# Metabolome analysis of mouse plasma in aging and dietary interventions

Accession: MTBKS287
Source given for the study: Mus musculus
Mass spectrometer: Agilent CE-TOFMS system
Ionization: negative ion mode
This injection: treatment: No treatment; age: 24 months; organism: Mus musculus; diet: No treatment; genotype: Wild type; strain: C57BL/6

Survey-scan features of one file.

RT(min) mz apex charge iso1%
25.98 118.609 1.8e3 - -
25.98 61.747 1.5e3 - -
25.99 92.314 3.4e3 - -
25.99 61.322 2.0e3 - -
25.99 61.386 1.9e3 - -
26.00 59.954 7.4e3 - -
26.01 61.222 2.3e3 - -
26.01 61.249 2.1e3 - -
26.02 92.146 1.1e4 - -
26.02 61.090 3.1e3 - -
26.03 60.184 6.8e3 - -
26.03 120.243 5.8e3 - -
26.03 120.523 3.7e3 - -
26.03 118.033 1.9e3 - -
26.04 58.847 4.2e3 - -
26.04 118.710 1.7e3 - -
26.05 120.173 6.9e3 - -
26.05 58.941 4.5e3 - -
26.05 61.550 1.7e3 - -
26.07 144.991 2.1e3 - -
26.08 92.448 2.5e3 - -
26.08 58.493 2.3e3 - -
26.09 92.514 2.1e3 - -
26.10 118.072 1.8e3 - -
26.10 61.454 1.8e3 - -
26.10 118.679 1.7e3 - -
26.10 123.992 1.7e3 - -
26.10 61.628 1.6e3 - -
26.11 59.608 1.5e4 - -
26.11 120.530 3.6e3 - -
26.11 60.945 2.6e3 - -
26.12 120.843 2.7e3 - -
26.13 61.509 1.8e3 - -
26.13 118.831 1.6e3 - -
26.14 91.036 1.7e3 - -
26.15 118.540 1.7e3 - -
26.18 194.984 2.1e3 - -
26.20 120.690 3.1e3 - -
26.21 118.875 1.6e3 - -
26.22 60.148 7.2e3 - -
26.22 58.740 4.8e3 - -
26.23 59.984 1.6e4 - -
26.24 92.147 1.2e4 - -
26.24 92.191 5.0e3 - -
26.24 60.663 3.3e3 - -
26.24 61.381 1.9e3 - -
26.24 118.337 1.9e3 - -
26.24 118.571 1.8e3 - -
26.24 77.022 1.5e3 - -
26.25 59.761 1.0e4 - -
26.25 118.603 1.7e3 - -
26.27 58.941 4.4e3 - -
26.27 58.892 4.0e3 - -
26.28 118.933 1.8e3 - -
26.29 92.370 2.7e3 - -
26.29 118.483 1.9e3 - -
26.30 60.804 3.0e3 - -
26.30 144.991 2.1e3 - -
26.32 60.446 4.5e3 - -
26.32 58.758 4.3e3 - -
26.32 61.090 3.3e3 - -
26.32 120.843 2.7e3 - -
26.32 61.190 2.3e3 - -
26.32 121.387 2.1e3 - -
26.32 124.039 1.5e3 - -
26.33 118.204 2.0e3 - -
26.33 118.368 2.0e3 - -
26.34 60.207 6.3e3 - -
26.34 60.600 3.5e3 - -
26.35 58.972 4.4e3 - -
26.35 89.024 1.5e3 - -
26.37 59.954 7.4e3 - -
26.37 144.996 2.1e3 - -
26.38 120.173 7.2e3 - -
26.38 58.633 3.9e3 - -
26.38 120.868 2.5e3 - -
26.39 120.677 3.1e3 - -
26.39 61.419 1.9e3 - -
26.39 118.603 1.8e3 - -
26.41 58.967 4.4e3 - -
26.41 194.989 2.4e3 - -
26.42 59.979 1.6e4 - -
26.42 60.207 6.4e3 - -
26.42 61.791 1.6e3 - -
26.43 124.035 1.8e3 - -
26.44 60.166 7.1e3 - -
26.44 58.811 4.1e3 - -
26.44 91.038 2.8e3 - -
26.44 77.023 2.2e3 - -
26.45 61.500 1.7e3 - -
26.45 61.554 1.7e3 - -
26.48 119.751 9.8e3 - -
26.49 120.536 3.6e3 - -
26.50 120.173 7.4e3 - -
26.52 59.914 7.9e3 - -
26.52 194.984 2.3e3 - -
26.52 121.676 1.5e3 - -
26.56 120.331 5.0e3 - -
26.56 61.244 2.3e3 - -
26.57 59.959 7.2e3 - -
26.57 92.218 4.6e3 - -
26.57 62.028 2.3e3 - -
26.57 144.991 2.0e3 - -
26.59 157.038 3.8e3 - -
26.59 121.791 1.6e3 - -
26.60 59.983 1.7e4 - -
26.61 59.626 1.5e4 - -
26.61 60.681 3.3e3 - -
26.61 144.995 1.8e3 - -
26.61 123.990 1.7e3 - -
26.62 60.550 3.7e3 - -
26.63 118.488 1.8e3 - -
26.64 59.724 1.2e4 - -
26.64 60.184 6.8e3 - -
26.64 60.736 3.0e3 - -
26.64 118.596 1.8e3 - -
26.64 61.646 1.7e3 - -
26.64 61.742 1.5e3 - -
26.66 194.989 2.4e3 - -
26.67 60.202 6.4e3 - -
26.67 92.191 4.9e3 - -
26.68 60.229 6.2e3 - -
26.68 58.744 4.4e3 - -
26.68 144.991 2.2e3 - -
26.68 118.395 1.9e3 - -
26.70 59.923 8.0e3 - -
26.70 118.742 1.6e3 - -
26.71 59.761 1.1e4 - -
26.71 118.921 1.6e3 - -
26.71 118.958 1.6e3 - -
26.72 118.211 2.0e3 - -
26.73 60.446 4.4e3 - -
26.73 94.992 1.6e3 - -
26.74 118.983 1.7e3 - -
26.76 60.166 7.0e3 - -
26.76 60.401 4.6e3 - -
26.76 60.627 3.5e3 - -
26.77 60.238 6.1e3 - -
26.77 60.464 4.4e3 - -
26.77 121.176 2.5e3 - -
26.77 120.946 2.4e3 - -
26.77 61.509 1.7e3 - -
26.77 682.031 1.5e3 - -
26.78 60.148 7.0e3 - -
26.78 58.811 4.4e3 - -
26.79 61.436 1.9e3 - -
26.81 92.147 1.1e4 - -
26.82 120.984 2.5e3 - -
26.83 59.608 1.6e4 - -
26.83 144.995 1.9e3 - -
26.83 91.033 1.8e3 - -
26.84 59.983 1.7e4 - -
26.86 94.995 1.5e3 - -
26.87 92.229 4.5e3 - -
26.87 121.188 2.4e3 - -
26.88 61.627 1.7e3 - -
26.89 118.705 1.7e3 - -
26.89 61.737 1.5e3 - -
26.90 120.243 5.4e3 - -
26.90 58.696 3.9e3 - -
26.90 123.992 1.9e3 - -
26.91 92.336 3.0e3 - -
26.91 124.035 1.6e3 - -
26.92 60.166 6.9e3 - -
26.92 92.191 4.8e3 - -
26.93 59.932 7.7e3 - -
26.93 60.618 3.4e3 - -
26.93 60.700 3.1e3 - -
26.94 92.302 3.4e3 - -
26.96 60.202 6.4e3 - -
26.96 60.854 2.9e3 - -
26.97 92.133 1.1e4 - -
26.97 61.482 1.9e3 - -
26.97 121.612 1.6e3 - -
26.98 92.256 4.2e3 - -
26.98 92.358 2.9e3 - -
26.98 118.577 1.8e3 - -
26.98 682.032 1.6e3 - -
27.00 60.184 6.9e3 - -
27.00 92.498 2.2e3 - -
27.01 120.409 4.3e3 - -
27.01 61.090 3.2e3 - -
27.01 118.685 1.8e3 - -
27.02 119.911 7.3e3 - -
27.02 120.555 3.6e3 - -
27.02 121.163 2.7e3 - -
27.05 60.347 5.3e3 - -
27.05 61.363 2.0e3 - -
27.06 61.628 1.6e3 - -
27.07 92.146 1.2e4 - -
27.07 60.319 5.2e3 - -
27.07 92.218 4.6e3 - -
27.07 58.713 4.1e3 - -
27.07 65.997 1.5e3 - -
27.08 60.238 5.9e3 - -
27.08 60.374 5.0e3 - -
27.08 60.459 4.5e3 - -
27.10 58.941 4.7e3 - -
27.10 58.669 4.0e3 - -
27.10 92.314 3.5e3 - -
27.10 58.556 3.2e3 - -
27.10 60.718 3.2e3 - -
27.10 60.831 2.9e3 - -
27.10 118.444 1.9e3 - -
27.10 61.559 1.7e3 - -
27.11 60.654 3.5e3 - -
27.11 60.863 2.7e3 - -
27.11 94.995 1.5e3 - -
27.12 124.040 1.7e3 - -
27.13 119.885 7.5e3 - -
27.13 118.755 1.8e3 - -
27.15 92.191 5.1e3 - -
27.15 61.408 1.9e3 - -
27.16 120.715 3.0e3 - -
27.16 118.312 2.0e3 - -
27.16 118.502 1.9e3 - -
27.16 61.582 1.7e3 - -
27.17 61.477 2.0e3 - -
27.17 121.586 1.6e3 - -
27.18 119.644 1.2e4 - -
27.18 194.984 2.3e3 - -
27.18 123.989 1.8e3 - -
27.18 118.666 1.8e3 - -
27.19 58.901 4.0e3 - -
27.19 144.991 1.9e3 - -
27.20 121.407 1.8e3 - -
27.20 118.691 1.7e3 - -
27.21 59.983 1.6e4 - -
27.21 58.829 4.1e3 - -
27.21 120.741 2.8e3 - -
27.21 61.299 2.0e3 - -
27.22 92.314 3.4e3 - -
27.23 60.854 2.7e3 - -
27.23 62.027 2.5e3 - -
27.25 60.166 6.7e3 - -
27.25 61.400 2.0e3 - -
27.26 61.090 3.1e3 - -
27.26 118.495 1.9e3 - -
27.27 61.427 2.0e3 - -
27.27 77.022 1.9e3 - -
27.28 92.219 4.7e3 - -
27.28 118.793 1.6e3 - -
27.29 92.133 1.1e4 - -
27.29 58.874 4.3e3 - -
27.31 60.958 2.5e3 - -
27.33 94.016 5.0e3 - -
27.33 61.217 2.2e3 - -
27.33 118.293 2.0e3 - -
27.33 121.432 1.8e3 - -
27.33 121.470 1.8e3 - -
27.33 61.600 1.6e3 - -
27.36 60.401 4.6e3 - -
27.36 120.536 3.9e3 - -
27.36 61.145 2.6e3 - -
27.37 92.291 3.7e3 - -
27.37 144.991 2.1e3 - -
27.38 60.148 7.3e3 - -
27.38 119.988 6.2e3 - -
27.38 60.872 2.8e3 - -
27.38 124.040 1.7e3 - -
27.39 120.173 7.1e3 - -
27.39 94.018 4.3e3 - -
27.39 124.035 1.8e3 - -
27.40 119.529 1.6e4 - -
27.40 119.746 9.4e3 - -
27.40 60.112 8.7e3 - -
27.40 118.622 1.8e3 - -
27.41 92.191 5.2e3 - -
27.41 92.269 4.0e3 - -
27.42 59.900 8.4e3 - -
27.42 94.992 1.6e3 - -
27.43 123.989 2.2e3 - -
27.45 58.776 4.1e3 - -
27.45 92.470 2.3e3 - -
27.46 59.684 1.3e4 - -
27.46 194.989 2.0e3 - -
27.47 121.220 2.3e3 - -
27.47 144.996 1.9e3 - -
27.47 118.927 1.7e3 - -
27.48 120.421 4.4e3 - -
27.49 60.148 7.3e3 - -
27.49 61.090 3.1e3 - -
27.49 118.010 1.8e3 - -
27.50 58.896 4.2e3 - -
27.50 682.025 1.5e3 - -
27.51 120.894 2.6e3 - -
27.51 61.500 1.7e3 - -
27.51 94.991 1.5e3 - -
27.52 120.511 3.8e3 - -
27.52 92.615 1.5e3 - -
27.53 118.438 2.1e3 - -
27.55 92.147 1.1e4 - -
27.55 118.933 1.7e3 - -
27.55 118.780 1.6e3 - -
27.56 119.771 9.4e3 - -
27.56 60.283 5.5e3 - -
27.56 144.991 2.4e3 - -
27.56 118.540 1.7e3 - -
27.57 60.491 4.1e3 - -
27.58 118.483 2.0e3 - -
27.59 61.459 1.8e3 - -
27.61 120.562 3.5e3 - -
27.61 60.826 2.9e3 - -
27.61 120.882 2.6e3 - -
27.61 61.200 2.3e3 - -
27.64 60.166 7.0e3 - -
27.64 119.988 6.4e3 - -
27.64 60.455 4.2e3 - -
27.64 144.996 1.7e3 - -
27.65 60.129 8.7e3 - -
27.65 121.214 2.3e3 - -
27.65 118.370 2.0e3 - -
27.66 120.767 2.7e3 - -
27.68 92.191 5.1e3 - -
27.68 92.442 2.5e3 - -
27.68 121.471 1.7e3 - -
27.69 60.338 5.1e3 - -
27.69 60.360 5.0e3 - -
27.69 58.758 4.4e3 - -
27.69 58.789 4.3e3 - -
27.69 60.546 3.9e3 - -
27.69 144.991 2.4e3 - -
27.69 118.553 1.7e3 - -
27.70 61.756 1.5e3 - -
27.71 58.607 3.4e3 - -
27.71 194.983 2.5e3 - -
27.72 60.121 8.8e3 - -
27.72 60.505 4.2e3 - -
27.74 92.133 1.2e4 - -
27.74 92.314 3.5e3 - -
27.74 123.990 1.7e3 - -
27.75 61.090 3.1e3 - -
27.75 61.637 1.7e3 - -
27.75 682.021 1.6e3 - -
27.76 120.830 2.7e3 - -
27.76 60.913 2.6e3 - -
27.77 59.914 8.4e3 - -
27.77 120.173 7.4e3 - -
27.77 120.894 2.8e3 - -
27.77 61.172 2.4e3 - -
27.77 121.534 1.7e3 - -
27.79 60.148 7.6e3 - -
27.79 58.705 4.3e3 - -
27.79 61.683 1.6e3 - -
27.80 59.896 8.2e3 - -
27.80 59.941 8.0e3 - -
27.80 60.184 6.7e3 - -
27.80 92.481 2.1e3 - -
27.81 60.112 8.9e3 - -
27.81 118.110 1.9e3 - -
27.81 61.390 1.9e3 - -
27.82 59.608 1.6e4 - -
27.82 120.319 5.2e3 - -
27.82 60.528 3.8e3 - -
27.82 118.464 1.9e3 - -
27.82 106.025 1.6e3 - -
27.84 61.190 2.4e3 - -
27.85 59.980 1.7e4 - -
27.85 92.162 6.1e3 - -
27.85 62.028 2.4e3 - -
27.86 120.485 3.9e3 - -
27.86 61.158 2.6e3 - -
27.86 61.431 1.9e3 - -
27.86 118.034 1.8e3 - -
27.86 118.603 1.8e3 - -
27.87 61.582 1.7e3 - -
27.87 61.619 1.6e3 - -
27.89 91.036 1.6e3 - -
27.89 118.774 1.6e3 - -
27.90 60.184 6.5e3 - -
27.90 121.586 1.8e3 - -
27.91 118.933 1.7e3 - -
27.95 60.207 6.4e3 - -
27.95 61.254 2.4e3 - -
